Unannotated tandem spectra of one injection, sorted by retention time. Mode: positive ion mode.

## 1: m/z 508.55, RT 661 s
110.08 3
140.96 3
158.96 5
184.90 3
226.95 5
232.90 3
239.87 3
256.27 4
273.14 3
306.89 6
395.73 3
422.35 3
441.30 100
442.30 22
482.34 3
505.23 3
505.51 4
508.55 89

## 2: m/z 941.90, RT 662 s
158.96 8
226.95 28
296.60 3
362.92 6
430.91 5
438.51 4
441.30 8
451.50 4
457.27 5
498.91 4
522.60 100
523.60 39
524.60 17
634.88 5
635.89 4
770.85 8
804.83 5
937.97 3

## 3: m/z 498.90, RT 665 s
50.94 6
129.99 6
158.96 28
184.89 8
211.52 7
226.95 100
227.96 9
304.16 7
320.87 10
362.93 22
388.86 7
430.91 7
432.93 8
441.31 6
495.57 10
496.30 8
496.57 11
496.82 6

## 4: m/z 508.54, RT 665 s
184.89 6
226.95 8
228.99 6
256.26 10
284.30 11
312.89 6
326.35 5
371.16 9
372.47 7
384.27 6
441.30 40
442.30 13
453.81 6
461.40 5
464.54 6
468.94 5
508.48 6
508.54 100

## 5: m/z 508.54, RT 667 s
111.12 4
152.06 5
158.16 4
200.19 4
242.29 4
256.27 14
256.30 12
284.29 4
341.35 4
354.36 4
371.68 5
435.89 4
440.96 4
441.30 29
506.36 5
508.28 5
508.54 100
508.91 5

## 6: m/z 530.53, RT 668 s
158.96 4
197.97 3
226.95 40
227.95 4
292.96 3
304.76 3
352.80 3
466.82 3
495.37 3
497.34 3
527.80 3
528.55 6
530.17 3
530.28 3
530.32 3
530.38 4
530.44 3
530.53 100

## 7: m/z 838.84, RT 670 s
158.96 26
168.25 11
191.63 10
195.14 11
226.95 100
294.93 12
362.92 20
430.91 35
498.90 21
566.89 35
630.28 9
634.87 23
636.86 12
702.86 21
704.85 9
705.90 11
749.78 10
770.87 14

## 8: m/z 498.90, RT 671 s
99.03 7
116.19 7
158.96 33
184.89 8
226.95 100
226.99 6
254.28 6
293.96 8
295.95 8
362.33 7
362.93 20
441.30 7
469.59 7
495.57 16
496.30 9
496.34 8
496.57 18
496.83 7

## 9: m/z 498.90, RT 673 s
158.96 19
184.89 3
226.95 100
227.95 8
228.96 3
252.87 3
264.99 2
294.94 12
320.86 4
362.93 24
363.93 4
430.91 4
435.62 3
460.25 2
495.57 13
495.86 2
496.31 4
496.57 10

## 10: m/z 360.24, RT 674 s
90.98 6
105.07 4
114.64 4
131.08 5
135.41 4
143.09 4
143.90 4
158.96 61
159.96 4
226.95 100
227.96 4
251.35 5
261.03 4
291.16 5
328.21 7
358.36 10
360.24 44
360.32 7

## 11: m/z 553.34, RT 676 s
135.05 3
158.97 4
200.36 3
226.95 8
284.91 3
441.22 3
441.30 7
442.31 3
497.28 100
498.28 26
499.29 7
508.55 7
509.54 3
550.63 9
550.72 5
551.37 4
551.62 5
553.38 11

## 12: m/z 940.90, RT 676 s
198.98 7
213.86 8
226.95 54
337.00 8
362.93 11
375.86 8
405.76 7
430.91 20
438.51 7
498.89 10
522.59 100
523.61 32
524.61 9
542.21 7
634.87 9
644.25 7
702.87 10
938.58 7

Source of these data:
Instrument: maXis
Run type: blank
Method: LC-ESI-qToF MS/MS, maXis
Study: Cyanobacteria
Repository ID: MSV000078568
